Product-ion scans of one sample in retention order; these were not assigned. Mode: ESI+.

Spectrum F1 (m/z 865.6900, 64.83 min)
197.078 6120
198.004 2769
463.387 1370
509.342 1372
578.608 1341
613.653 1297
667.639 1461
668.672 1610
669.767 2171
680.733 1348
681.710 1599
715.544 1200
729.549 1417
755.593 1171
769.765 1370
780.657 1159
783.687 4896
806.701 9999
809.796 1485
833.727 7014
834.871 1901
847.651 4837

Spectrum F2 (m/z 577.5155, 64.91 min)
123.035 462
125.148 399
135.150 958
137.047 737
149.134 692
151.075 615
163.144 398
197.121 692
219.266 376
221.227 486
237.206 1498
239.199 5457
247.195 2142
265.236 9999
267.313 492
313.383 788
321.263 2529
341.369 451
503.595 1980
521.477 435
559.567 980
569.179 513

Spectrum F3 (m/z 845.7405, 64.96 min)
183.992 7695
521.490 589
522.461 760
545.484 1192
546.454 2215
547.497 1531
548.501 2881
550.529 709
573.516 2505
574.506 5688
575.488 796
576.547 1467
599.502 865
600.599 1940
601.613 488
602.513 986
604.549 1316
660.614 909
719.578 602
810.744 1356
827.785 1828
828.748 9999

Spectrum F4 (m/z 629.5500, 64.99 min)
145.117 306
161.061 226
163.205 302
173.088 321
175.174 411
187.172 313
201.158 257
203.084 328
205.170 283
267.216 699
269.238 243
270.262 306
271.199 913
289.216 755
327.346 287
341.268 9999
342.280 4450
343.303 2693
345.266 3120
555.587 289
611.575 715
612.666 324

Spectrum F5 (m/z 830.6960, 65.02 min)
184.016 9999
185.054 273
509.412 578
533.563 230
549.591 311
559.583 281
563.560 340
573.535 225
575.570 365
631.702 373
645.713 539
647.535 257
668.759 904
689.672 5883
705.547 834
771.574 1413
772.652 727
812.756 463
813.765 912

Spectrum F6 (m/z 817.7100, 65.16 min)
184.005 9999
185.052 410
236.041 568
393.391 209
463.392 216
505.284 319
552.698 214
632.709 1870
676.643 284
677.563 208
686.637 221
703.583 737
757.718 307
758.621 1479
759.547 1913
775.655 330
799.174 209
799.784 1394
800.721 380
801.606 737

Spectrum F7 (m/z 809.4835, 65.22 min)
184.000 2812
417.400 3020
435.437 6093
523.542 1005
524.496 1334
535.511 2071
536.543 2080
537.560 3225
538.483 5580
549.467 1251
550.555 1852
552.512 1445
563.568 821
564.499 820
625.587 1706
626.547 1992
684.730 947
685.685 1250
749.508 9745
750.519 9999
751.534 945
792.241 3374

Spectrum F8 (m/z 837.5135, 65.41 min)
183.996 1507
339.924 1207
445.470 4665
463.485 9999
537.589 593
538.629 341
550.651 434
563.729 434
564.537 662
565.612 994
566.522 661
577.643 582
578.685 410
579.578 346
651.632 752
652.574 7924
654.701 407
777.570 1781
778.638 7655
781.765 428
819.908 791
820.521 1223

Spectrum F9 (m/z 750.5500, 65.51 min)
183.998 893
185.111 285
266.277 344
359.304 920
361.243 1971
364.232 9999
365.255 788
366.337 341
386.316 243
387.280 5493
390.250 8466
390.948 324
392.287 2934
510.463 215
609.558 1781
626.517 821
707.644 516
732.595 3991

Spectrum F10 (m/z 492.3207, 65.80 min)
357.239 250
435.162 271
436.292 1880
474.410 1583
475.311 9999
483.415 368

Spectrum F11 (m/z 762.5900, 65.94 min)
184.017 9999
185.012 2558
186.033 1030
378.245 368
577.561 4357
621.546 407

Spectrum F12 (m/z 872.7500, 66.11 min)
523.560 366
524.528 976
525.510 782
549.516 1360
550.529 1482
551.545 1173
573.497 6664
574.100 347
575.533 4350
598.534 690
599.540 1139
600.534 258
601.558 6498
603.575 1293
626.583 627
627.573 1205
837.864 879
855.782 9999

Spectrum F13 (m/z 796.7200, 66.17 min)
183.993 1092
459.239 1120
495.438 1749
496.454 4863
497.458 4831
521.480 1667
522.465 5053
523.472 7504
524.482 4008
525.492 4133
537.590 384
549.495 1788
550.493 7240
551.495 9999
552.483 215
577.545 432
578.535 1858
579.533 3227
655.575 576
737.541 976
738.597 220
779.694 2595

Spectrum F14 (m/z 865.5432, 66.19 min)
339.980 1213
473.533 5952
491.506 9999
783.667 241
806.685 832
847.646 395
848.604 1279
865.549 550

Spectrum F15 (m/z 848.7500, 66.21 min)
547.522 1732
548.526 5170
549.528 6757
550.529 1994
551.541 2317
563.551 243
573.530 260
574.531 677
575.563 3969
576.549 7040
577.559 9999
578.649 319
579.608 292
601.570 335
602.577 1678
603.563 2479
604.578 720
605.587 1061
747.573 264
813.846 531
830.747 602
831.786 5854

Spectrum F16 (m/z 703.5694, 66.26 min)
184.018 9999
184.816 257
339.286 397
340.306 540
364.259 1618
365.259 1440
605.558 254
647.653 209
685.601 2290

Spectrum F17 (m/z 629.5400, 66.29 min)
145.063 272
163.053 308
187.134 218
189.161 274
201.004 227
205.228 278
267.260 369
271.191 876
289.172 651
309.287 220
327.297 246
339.348 254
341.283 9999
342.281 3986
343.268 1977
345.243 2340
395.373 273
555.590 548
611.418 489
612.588 584

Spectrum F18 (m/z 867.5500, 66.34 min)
339.978 1102
341.029 499
341.972 835
473.504 4816
474.529 2986
475.531 5263
491.515 7597
492.542 5058
493.526 9999
782.617 1955
807.708 530
808.698 1492
849.744 633
850.531 2339

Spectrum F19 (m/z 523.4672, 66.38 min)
109.058 302
111.044 209
123.051 584
125.115 128
137.027 519
151.054 197
165.178 107
193.187 184
211.096 2866
212.165 247
221.134 292
238.126 144
239.164 2759
240.229 154
266.206 104
267.183 99
285.176 143
286.210 146
504.599 171
505.401 355
506.422 229
523.472 9999

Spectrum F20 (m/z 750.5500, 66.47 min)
184.025 808
266.297 361
359.294 887
361.362 1798
364.242 9999
365.263 1006
366.308 359
387.295 5004
390.270 6894
392.306 3071
479.508 207
609.586 1490
626.609 562
707.561 663
732.559 3210
733.384 422

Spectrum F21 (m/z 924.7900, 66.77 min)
293.192 252
294.132 251
311.186 523
312.175 389
313.180 336
575.523 639
577.536 3401
578.530 9394
579.531 8964
601.585 595
603.623 229
623.543 298
624.549 1065
625.532 2228
627.531 512
650.532 976
651.531 1540
653.575 484
889.773 637
906.588 224
907.793 9999

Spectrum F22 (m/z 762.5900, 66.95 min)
183.998 9999
184.984 2392
186.011 955
378.285 296
577.620 3361
621.594 315
719.551 237
744.835 347

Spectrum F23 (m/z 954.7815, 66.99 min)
105.014 1099
148.061 1183
184.808 1039
222.019 1440
223.166 1321
242.924 1001
352.230 1836
541.197 1130
560.122 1500
594.901 1512
603.522 2566
604.532 1935
626.512 3311
671.491 3536
672.499 9999
734.743 1163
785.965 1423
857.793 1247
876.920 1225
943.335 1207

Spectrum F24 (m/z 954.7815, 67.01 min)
351.271 602
352.225 769
603.662 412
604.623 483
605.609 395
607.761 764
609.556 7182
610.173 431
625.580 3350
626.661 3875
627.667 754
649.597 399
650.617 405
655.762 499
671.500 5500
672.597 9999
673.514 1227
695.637 431
697.593 5891
698.586 575
818.374 553
937.710 6949

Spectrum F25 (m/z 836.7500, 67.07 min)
184.001 1058
535.560 1291
536.511 4624
537.529 5927
549.513 3073
550.541 5341
551.532 6313
561.574 989
562.547 3403
563.549 7773
564.574 5317
565.563 9052
576.519 1396
577.556 3679
578.546 2881
579.584 3715
590.624 1435
591.635 2107
651.590 9999
777.628 1761
778.688 3156
819.794 4445

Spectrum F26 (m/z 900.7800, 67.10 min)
549.482 282
550.618 879
551.538 878
552.535 326
553.615 526
554.524 451
576.616 300
577.577 805
578.648 961
579.591 1369
599.646 350
600.547 735
601.570 1432
603.639 523
626.585 870
627.582 1329
628.609 449
629.596 615
645.598 717
655.600 355
865.814 770
883.836 9999

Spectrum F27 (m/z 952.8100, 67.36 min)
313.317 314
314.327 225
339.235 214
603.576 823
604.598 2420
605.611 1847
651.588 731
652.604 2949
653.598 3247
917.951 426
935.835 9999
936.874 254

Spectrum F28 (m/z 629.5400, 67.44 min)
163.081 274
173.102 226
175.115 248
177.085 209
189.196 207
201.097 204
203.149 281
205.123 231
215.202 236
267.210 467
271.176 1117
289.203 654
327.286 316
341.280 9999
342.295 4018
343.269 2556
345.248 2627
346.316 315
555.586 359
573.605 278
611.645 492
612.539 210

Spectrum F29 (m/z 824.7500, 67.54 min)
522.702 207
523.538 2766
524.528 8110
525.522 7636
549.551 2314
550.548 7895
551.537 9999
552.524 611
553.619 577
577.585 1947
578.569 7153
579.542 9047
580.160 461
607.635 205
806.720 277
807.805 2451

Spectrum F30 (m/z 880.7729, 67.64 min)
311.258 482
535.558 9999
575.534 664
576.610 972
577.598 313
579.566 400
581.602 304
597.528 7447
598.524 9791
599.541 2266
600.524 1121
604.668 464
607.580 365
609.559 1247
621.526 983
623.552 2345
624.562 1137
625.549 3373
626.569 4284
627.588 888
821.701 1534
863.801 4600

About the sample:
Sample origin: Homo sapiens
Acquired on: LTQ Orbitrap Velos
Preparation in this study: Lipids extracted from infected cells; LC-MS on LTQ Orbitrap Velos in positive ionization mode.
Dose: MOI 5
Material: cells
Time: 36 h post-infection
Method: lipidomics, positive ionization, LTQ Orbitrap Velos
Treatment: icSARS-CoV infection
Strain: 2B4
Dataset: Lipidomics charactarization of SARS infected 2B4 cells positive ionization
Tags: proteomics
